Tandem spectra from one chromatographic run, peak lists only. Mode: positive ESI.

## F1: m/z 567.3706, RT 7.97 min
- 567.3685(1000)
- 565.5597(107)
- 547.3796(72)
- 546.3836(68)
- 528.2203(77)
- 381.9395(99)
- 381.2079(88)
- 380.2126(87)
- 329.1774(289)
- 328.1631(136)
- 327.1621(295)
- 323.1064(68)
- 277.1746(457)
- 212.0283(101)

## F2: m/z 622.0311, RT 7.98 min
- 622.0278(1000)
- 620.0941(76)
- 619.0969(73)
- 455.9871(74)
- 417.2992(67)
- 383.3465(78)
- 317.9391(66)
- 311.9499(88)
- 292.1476(56)
- 269.9954(61)
- 253.0968(64)
- 247.9349(72)
- 223.0924(56)
- 209.0193(58)

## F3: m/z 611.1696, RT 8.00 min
- 445.1215(176)
- 373.1056(180)
- 372.1035(416)
- 371.1027(1000)
- 356.0701(330)
- 355.0718(911)
- 341.0172(131)
- 299.0619(266)
- 285.0110(254)
- 281.0515(140)
- 266.9981(476)
- 224.0630(106)
- 223.0635(409)
- 207.0310(233)

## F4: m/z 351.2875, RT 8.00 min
- 351.2867(1000)
- 349.3127(83)
- 349.2771(248)
- 349.1945(97)
- 335.3303(78)
- 331.2973(132)
- 313.2854(93)
- 310.2457(76)
- 309.1829(83)
- 222.9546(99)
- 193.1924(76)
- 169.1323(73)
- 127.1083(99)
- 109.0987(112)

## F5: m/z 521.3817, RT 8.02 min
- 521.3783(1000)
- 519.3474(92)
- 519.3035(48)
- 516.2911(47)
- 492.3242(50)
- 479.2698(68)
- 478.2905(55)
- 462.2629(47)
- 381.7155(57)
- 321.2436(100)
- 311.3084(49)
- 202.1159(47)
- 161.0255(49)
- 125.1319(55)

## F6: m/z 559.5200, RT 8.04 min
- 559.5200(1000)
- 516.3353(221)
- 515.3293(640)
- 488.4446(66)
- 487.4341(102)
- 486.4301(281)
- 460.2660(130)
- 459.2648(263)
- 420.3835(75)
- 404.2073(77)
- 403.2026(441)
- 347.1454(109)
- 291.0745(109)
- 123.1175(93)

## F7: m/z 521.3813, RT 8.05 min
- 521.3774(1000)
- 519.3255(52)
- 518.3476(57)
- 477.2891(77)
- 413.0993(49)
- 323.1463(47)
- 283.1294(49)
- 281.1195(200)
- 216.1495(47)
- 209.0543(53)
- 180.1139(57)
- 154.0943(51)
- 123.0793(47)
- 85.0660(52)

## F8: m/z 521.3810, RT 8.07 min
- 521.3799(1000)
- 519.3632(71)
- 367.2658(26)
- 344.9688(26)
- 321.2408(96)
- 312.1746(118)
- 308.8161(32)
- 301.2941(30)
- 281.1519(32)
- 281.1171(134)
- 201.1432(34)
- 191.1807(30)
- 185.1100(25)
- 175.0715(78)

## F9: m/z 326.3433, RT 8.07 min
- 326.3421(1000)
- 324.3244(93)
- 303.2925(66)
- 286.2843(128)
- 285.2782(610)
- 284.9069(41)
- 268.2724(125)
- 267.2721(150)
- 256.2673(98)
- 187.1670(63)
- 123.1212(37)
- 97.1041(78)
- 85.1005(56)
- 83.0842(46)

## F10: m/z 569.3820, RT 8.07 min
- 569.3832(631)
- 567.4490(51)
- 567.3660(1000)
- 329.1707(64)
- 328.1580(71)
- 327.1602(220)
- 313.1765(99)
- 285.2768(69)
- 279.1917(254)
- 278.1773(264)
- 277.1762(792)
- 268.2687(72)
- 267.2696(137)
- 97.1011(78)

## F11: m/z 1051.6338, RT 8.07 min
- 1051.6473(121)
- 1049.6356(144)
- 1049.5939(139)
- 595.4700(99)
- 539.3123(171)
- 538.3161(316)
- 537.3070(1000)
- 536.3052(396)
- 535.4947(94)
- 535.3033(821)
- 491.2458(93)
- 312.1723(388)
- 246.1192(277)
- 231.0637(108)

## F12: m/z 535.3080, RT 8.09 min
- 535.3057(1000)
- 533.3812(89)
- 533.3298(36)
- 516.4083(26)
- 515.3216(28)
- 497.3863(24)
- 329.1837(27)
- 313.1769(35)
- 312.1744(191)
- 246.1255(148)
- 231.0980(65)
- 203.0662(42)
- 115.1104(25)
- 105.0061(29)

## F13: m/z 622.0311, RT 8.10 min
- 622.0289(1000)
- 619.5470(146)
- 619.4487(26)
- 558.0174(19)
- 540.0042(91)
- 455.9900(15)
- 413.9723(16)
- 411.9730(15)
- 311.9545(16)
- 291.9385(24)
- 289.9354(23)
- 272.9138(16)
- 267.9423(30)
- 252.9293(19)

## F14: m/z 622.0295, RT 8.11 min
- 622.0287(1000)
- 620.4119(30)
- 619.5389(126)
- 619.4446(60)
- 619.4144(30)
- 558.0286(34)
- 540.0032(86)
- 477.9885(29)
- 413.9692(32)
- 393.9680(58)
- 351.9585(33)
- 271.9650(28)
- 269.9334(29)
- 228.9058(36)

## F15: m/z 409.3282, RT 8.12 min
- 409.3264(1000)
- 407.3182(365)
- 391.3519(220)
- 381.1722(142)
- 309.2587(140)
- 255.1628(195)
- 254.0517(160)
- 241.2014(144)
- 239.1290(158)
- 220.2180(155)
- 195.1396(292)
- 179.1032(225)
- 173.1346(148)
- 165.0919(241)

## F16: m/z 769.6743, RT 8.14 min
- 769.6733(1000)
- 435.2769(38)
- 281.1062(37)
- 237.1485(35)
- 230.0025(39)
- 229.0026(52)
- 213.0060(67)
- 198.9876(51)
- 197.0156(47)
- 194.9929(140)
- 180.9862(34)
- 180.0020(57)
- 179.0000(179)
- 164.9843(81)

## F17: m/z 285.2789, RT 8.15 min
- 285.2756(1000)
- 251.2168(124)
- 230.8646(79)
- 228.2060(128)
- 217.9052(75)
- 215.8928(75)
- 178.1208(105)
- 149.1344(98)
- 118.0535(94)
- 117.0945(137)
- 115.9665(91)
- 114.1271(112)
- 103.0763(124)
- 99.1192(139)

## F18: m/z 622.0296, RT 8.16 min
- 622.0313(1000)
- 620.4672(64)
- 619.4871(94)
- 619.4421(164)
- 540.0095(80)
- 538.0057(61)
- 495.3188(55)
- 415.9727(67)
- 393.9600(51)
- 353.9561(52)
- 274.9254(58)
- 266.9556(56)
- 168.0093(68)
- 111.0246(54)

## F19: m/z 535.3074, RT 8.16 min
- 535.3025(700)
- 533.3804(189)
- 533.3447(137)
- 475.2932(158)
- 473.3101(187)
- 472.3526(503)
- 471.3464(1000)
- 365.3017(193)
- 362.2428(144)
- 246.1217(160)
- 226.2358(141)
- 221.1418(185)
- 197.0073(169)
- 123.1185(323)

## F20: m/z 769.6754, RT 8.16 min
- 769.6733(1000)
- 435.2907(47)
- 435.2657(36)
- 425.3394(34)
- 249.0796(58)
- 228.9980(83)
- 213.0075(108)
- 197.0133(105)
- 196.9895(37)
- 194.9938(177)
- 180.9832(55)
- 178.9986(204)
- 164.9850(124)
- 117.0834(34)

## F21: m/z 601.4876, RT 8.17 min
- 601.4860(1000)
- 599.3988(152)
- 329.0732(136)
- 285.0812(126)
- 269.0296(142)
- 267.0873(178)
- 265.0699(156)
- 244.1596(133)
- 210.9923(148)
- 194.9914(312)
- 184.9931(143)
- 179.0010(640)
- 164.9844(146)
- 117.1053(140)

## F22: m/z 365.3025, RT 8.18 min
- 365.2993(1000)
- 363.2879(571)
- 329.3138(329)
- 323.1857(322)
- 305.2770(301)
- 223.0862(270)
- 209.9866(294)
- 201.1633(349)
- 199.1347(273)
- 179.1821(332)
- 179.1387(239)
- 153.1259(353)
- 125.1291(408)
- 95.0809(370)

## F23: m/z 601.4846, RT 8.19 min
- 601.4868(1000)
- 598.5586(73)
- 329.6576(83)
- 322.2441(70)
- 267.0858(154)
- 250.0810(95)
- 249.0765(80)
- 229.0013(105)
- 218.0743(70)
- 213.0038(83)
- 198.9833(65)
- 179.0007(205)
- 105.0021(102)
- 85.0999(72)

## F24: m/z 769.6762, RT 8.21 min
- 769.6746(1000)
- 417.2532(44)
- 267.0816(45)
- 261.0800(48)
- 229.0012(44)
- 214.0017(44)
- 213.0083(67)
- 210.9907(64)
- 199.0038(48)
- 194.9961(119)
- 181.9804(44)
- 180.9856(51)
- 178.9988(136)
- 164.9863(116)

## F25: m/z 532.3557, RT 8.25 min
- 513.3477(97)
- 495.2997(137)
- 475.3149(86)
- 474.3208(292)
- 473.3158(1000)
- 457.2879(120)
- 418.2586(86)
- 417.2550(367)
- 401.2175(89)
- 362.1949(178)
- 361.1935(638)
- 306.1327(85)
- 305.1282(263)
- 249.0657(318)

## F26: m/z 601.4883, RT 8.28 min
- 601.4873(1000)
- 599.3959(84)
- 598.9036(92)
- 598.3902(166)
- 283.0813(95)
- 267.0880(77)
- 229.0003(152)
- 213.0119(96)
- 197.0121(99)
- 194.9937(281)
- 181.0009(92)
- 180.9828(76)
- 179.0014(224)
- 164.9829(75)

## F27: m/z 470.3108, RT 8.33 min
- 470.3118(1000)
- 468.4041(254)
- 450.2953(47)
- 414.2786(20)
- 386.3373(19)
- 369.7574(13)
- 184.0407(34)
- 168.0515(18)
- 168.0200(22)
- 167.0137(37)
- 166.0317(15)
- 151.0196(88)
- 139.0186(31)
- 122.0992(19)

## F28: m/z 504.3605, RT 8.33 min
- 504.3625(1000)
- 502.3283(346)
- 489.3134(833)
- 459.2936(562)
- 446.3183(375)
- 445.3312(726)
- 433.2362(383)
- 423.3494(366)
- 403.2316(386)
- 377.1871(421)
- 347.1735(660)
- 265.0678(499)
- 235.0469(380)
- 195.1394(838)

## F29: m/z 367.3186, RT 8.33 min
- 367.3186(1000)
- 365.2101(83)
- 315.3147(73)
- 228.1239(62)
- 227.1763(57)
- 201.1844(77)
- 179.0820(76)
- 178.1706(87)
- 155.0654(58)
- 139.1137(79)
- 133.1005(79)
- 125.1300(89)
- 111.1199(70)
- 107.0846(54)

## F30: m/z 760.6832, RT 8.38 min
- 677.4921(183)
- 509.2841(156)
- 424.3523(296)
- 423.3430(1000)
- 339.0875(146)
- 338.3366(543)
- 303.3066(157)
- 256.1606(168)
- 255.1592(232)
- 255.0042(157)
- 241.0056(166)
- 239.0000(186)
- 195.1368(368)
- 184.0711(566)

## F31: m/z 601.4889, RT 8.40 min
- 601.4850(1000)
- 599.5443(46)
- 281.1004(65)
- 267.0851(48)
- 213.0098(55)
- 197.0117(60)
- 194.9935(123)
- 180.9959(53)
- 179.0016(207)
- 175.1371(62)
- 173.1507(102)
- 164.9843(103)
- 115.1115(79)
- 81.0296(52)

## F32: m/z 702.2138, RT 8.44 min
- 446.1179(241)
- 445.1227(549)
- 429.0859(272)
- 373.0982(228)
- 372.1016(380)
- 371.1006(1000)
- 356.0710(259)
- 355.0700(924)
- 341.0192(226)
- 299.0634(371)
- 285.0084(296)
- 281.0504(445)
- 266.9988(363)
- 223.0635(421)

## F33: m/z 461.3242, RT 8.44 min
- 461.3241(1000)
- 392.4796(27)
- 371.1026(30)
- 356.0770(28)
- 297.0845(64)
- 295.1274(32)
- 281.0530(58)
- 225.0416(62)
- 223.0624(80)
- 207.2092(38)
- 167.1055(31)
- 149.0446(51)
- 137.1360(29)
- 108.0539(27)

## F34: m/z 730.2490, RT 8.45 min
- 730.2415(1000)
- 728.5831(942)
- 727.5287(284)
- 712.5754(303)
- 698.5129(184)
- 457.2778(237)
- 445.1066(182)
- 359.0271(439)
- 357.0659(195)
- 332.2168(192)
- 254.9919(276)
- 254.2369(184)
- 238.0167(237)
- 236.9500(276)

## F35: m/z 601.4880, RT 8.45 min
- 601.4821(1000)
- 417.2655(45)
- 283.0915(41)
- 282.1034(55)
- 281.1164(37)
- 253.1430(56)
- 249.0817(48)
- 231.0032(37)
- 214.1528(45)
- 213.0048(76)
- 194.9979(44)
- 179.0000(230)
- 173.1534(110)
- 164.9881(45)

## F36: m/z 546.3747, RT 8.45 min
- 543.4700(171)
- 509.4218(225)
- 489.3245(278)
- 489.2858(187)
- 487.3364(441)
- 433.3654(214)
- 431.2614(256)
- 375.2009(1000)
- 319.1465(274)
- 307.2157(234)
- 307.1860(178)
- 263.0829(299)
- 241.2176(402)
- 123.1153(238)

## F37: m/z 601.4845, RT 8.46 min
- 601.4807(1000)
- 247.0195(37)
- 228.9949(68)
- 213.0101(56)
- 207.1008(36)
- 197.0102(123)
- 196.9710(43)
- 194.9963(165)
- 180.9832(38)
- 178.9993(153)
- 177.0860(47)
- 176.9832(31)
- 164.9887(51)
- 117.0900(33)

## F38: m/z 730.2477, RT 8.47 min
- 727.1279(779)
- 726.1124(768)
- 663.3790(758)
- 463.3918(779)
- 416.0360(821)
- 397.2692(726)
- 307.2148(1000)
- 302.0626(758)
- 281.0289(716)
- 279.9775(936)
- 207.0325(916)
- 205.0892(684)
- 161.1000(694)
- 133.0858(884)

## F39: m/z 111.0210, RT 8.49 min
- 97.0084(1000)

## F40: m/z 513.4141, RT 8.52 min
- 511.3309(941)
- 510.5529(481)
- 473.3529(565)
- 434.0580(442)
- 375.3632(558)
- 329.1829(448)
- 295.2158(539)
- 294.2018(448)
- 261.1499(1000)
- 254.2515(532)
- 240.1640(448)
- 195.0864(714)
- 159.1161(455)
- 113.0457(571)

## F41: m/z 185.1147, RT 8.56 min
- 185.1154(1000)
- 173.0016(39)
- 169.0919(139)
- 168.9244(183)
- 167.1398(220)
- 163.9630(130)
- 161.9713(210)
- 149.1408(204)
- 145.9288(269)
- 117.9760(98)
- 113.0590(222)
- 102.9538(59)

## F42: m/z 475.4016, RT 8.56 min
- 459.2275(299)
- 458.4016(552)
- 455.3765(337)
- 429.3702(306)
- 389.2068(434)
- 363.1685(1000)
- 307.1944(306)
- 270.1517(299)
- 156.0180(340)
- 153.0011(628)
- 137.0062(285)
- 122.0138(340)
- 121.0121(472)
- 111.1144(344)

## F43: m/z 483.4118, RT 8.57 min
- 483.4110(1000)
- 481.3540(318)
- 330.1741(199)
- 329.1809(230)
- 317.9326(155)
- 315.2260(157)
- 293.2781(197)
- 230.0632(155)
- 227.0876(169)
- 184.2078(297)
- 180.1074(230)
- 151.0752(161)
- 141.0928(143)
- 95.0818(173)

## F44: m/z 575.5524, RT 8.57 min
- 575.5483(1000)
- 573.5355(355)
- 573.4873(145)
- 573.4102(122)
- 503.4684(103)
- 502.4603(310)
- 501.4518(75)
- 445.3706(71)
- 436.4211(96)
- 277.1544(69)
- 239.0050(67)
- 124.1211(110)
- 123.1185(203)
- 111.1080(67)

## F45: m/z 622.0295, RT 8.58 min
- 622.0289(1000)
- 620.4091(52)
- 619.4497(57)
- 576.3987(70)
- 575.4573(47)
- 540.0244(90)
- 415.9736(98)
- 289.9581(49)
- 285.9499(50)
- 175.1320(76)
- 126.1034(48)
- 121.0595(48)
- 120.9931(54)
- 115.1097(101)

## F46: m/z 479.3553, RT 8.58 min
- 479.3537(1000)
- 477.3551(59)
- 476.4077(48)
- 439.3273(48)
- 293.1551(199)
- 240.1525(61)
- 240.1149(41)
- 239.1455(243)
- 223.1382(66)
- 222.1428(61)
- 221.1342(354)
- 206.1159(58)
- 183.0794(92)
- 113.1312(49)

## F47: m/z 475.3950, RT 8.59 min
- 473.3598(1000)
- 473.3103(481)
- 419.2629(477)
- 338.3504(439)
- 306.1790(449)
- 293.1549(463)
- 169.1920(458)
- 164.9809(664)
- 153.1707(430)
- 143.1076(467)
- 137.1338(547)
- 137.0111(696)
- 120.9944(411)
- 83.0802(552)

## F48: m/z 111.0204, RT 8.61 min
- 111.1170(309)
- 111.0896(623)
- 111.0697(257)
- 110.0719(1000)

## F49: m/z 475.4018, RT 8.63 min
- 473.4020(524)
- 473.3740(379)
- 458.3948(431)
- 434.2997(390)
- 433.2934(1000)
- 392.3132(435)
- 384.2002(357)
- 290.1870(613)
- 267.2487(361)
- 239.1099(379)
- 229.0004(446)
- 137.0070(420)
- 123.1178(372)
- 110.1069(353)

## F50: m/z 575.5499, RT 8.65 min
- 575.5502(1000)
- 573.5353(106)
- 573.4734(94)
- 573.4237(110)
- 517.3413(156)
- 516.3315(151)
- 515.3282(95)
- 502.4647(139)
- 475.3061(103)
- 459.2646(126)
- 363.1808(118)
- 307.1066(103)
- 251.0443(151)
- 123.1156(96)

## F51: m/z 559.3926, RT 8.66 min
- 559.3871(145)
- 543.3975(160)
- 542.3799(404)
- 541.3774(930)
- 513.3680(147)
- 486.3221(333)
- 485.3169(1000)
- 430.2587(140)
- 429.3327(119)
- 429.2520(881)
- 374.2305(124)
- 373.1931(417)
- 318.1345(145)
- 317.1251(567)

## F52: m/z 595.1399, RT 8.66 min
- 593.3978(164)
- 371.1002(240)
- 355.0686(1000)
- 300.0569(308)
- 299.0633(548)
- 297.0809(302)
- 281.0489(419)
- 266.9979(179)
- 266.0249(164)
- 265.0201(316)
- 239.0975(157)
- 225.0416(237)
- 223.0652(501)
- 115.0884(140)

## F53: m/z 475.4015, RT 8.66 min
- 475.3946(1000)
- 473.4081(274)
- 473.2915(337)
- 457.3872(324)
- 435.3028(261)
- 433.2989(542)
- 421.2188(332)
- 396.3672(231)
- 365.1624(367)
- 267.0998(234)
- 239.1076(377)
- 189.1331(289)
- 137.0099(249)
- 121.1031(286)

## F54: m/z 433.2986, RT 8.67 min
- 433.3011(1000)
- 431.3829(232)
- 431.1826(387)
- 417.3779(151)
- 265.0736(316)
- 228.9991(301)
- 214.9890(174)
- 214.0071(174)
- 210.9928(195)
- 197.0126(237)
- 194.9966(259)
- 180.9908(130)
- 179.0032(408)
- 164.9855(388)

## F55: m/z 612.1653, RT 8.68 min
- 595.1342(517)
- 374.0917(428)
- 356.0752(629)
- 355.0690(497)
- 341.0260(398)
- 307.3120(418)
- 299.0634(1000)
- 297.0777(521)
- 281.0474(912)
- 255.9634(486)
- 225.0424(398)
- 223.0615(582)
- 207.0361(497)
- 101.0739(398)

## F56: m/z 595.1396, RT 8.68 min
- 548.4008(373)
- 357.0668(259)
- 355.0679(1000)
- 338.1016(278)
- 334.9901(278)
- 310.3013(292)
- 309.0275(289)
- 299.0564(327)
- 298.0904(267)
- 297.0824(485)
- 281.0532(809)
- 207.0280(493)
- 183.1649(308)
- 101.0658(300)

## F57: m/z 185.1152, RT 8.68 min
- 185.1131(1000)
- 161.9687(43)
- 143.9571(324)
- 142.0948(318)
- 140.1081(235)

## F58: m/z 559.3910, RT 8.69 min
- 557.3810(254)
- 542.3819(510)
- 541.3826(1000)
- 485.3084(339)
- 429.2557(379)
- 419.2444(276)
- 373.1970(530)
- 352.3650(296)
- 317.1298(476)
- 267.2646(276)
- 235.2411(339)
- 201.1552(239)
- 196.9724(356)
- 124.1167(234)

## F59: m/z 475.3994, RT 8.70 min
- 475.3996(1000)
- 473.3987(210)
- 473.3568(305)
- 432.3907(155)
- 421.2344(151)
- 391.3047(169)
- 366.2101(155)
- 306.1242(207)
- 243.1766(171)
- 217.1649(157)
- 171.1199(150)
- 137.0098(189)
- 127.1459(159)
- 123.1119(178)

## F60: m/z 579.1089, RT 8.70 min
- 577.5569(214)
- 577.4451(1000)
- 576.5531(518)
- 575.5519(184)
- 564.0720(184)
- 563.0671(253)
- 502.4709(200)
- 413.1672(147)
- 326.0848(178)
- 307.1101(154)
- 251.0545(208)
- 182.1189(147)
- 155.0641(140)
- 152.1129(178)

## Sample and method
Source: Homo sapiens
Instrument: maXis
Sample: extract: methanol-water (4:1); method: C18 reverse phase, ESI positive, maXis; dentition stage: Mixed; material: saliva; clinical group: severe dental caries
Data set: Children Saliva
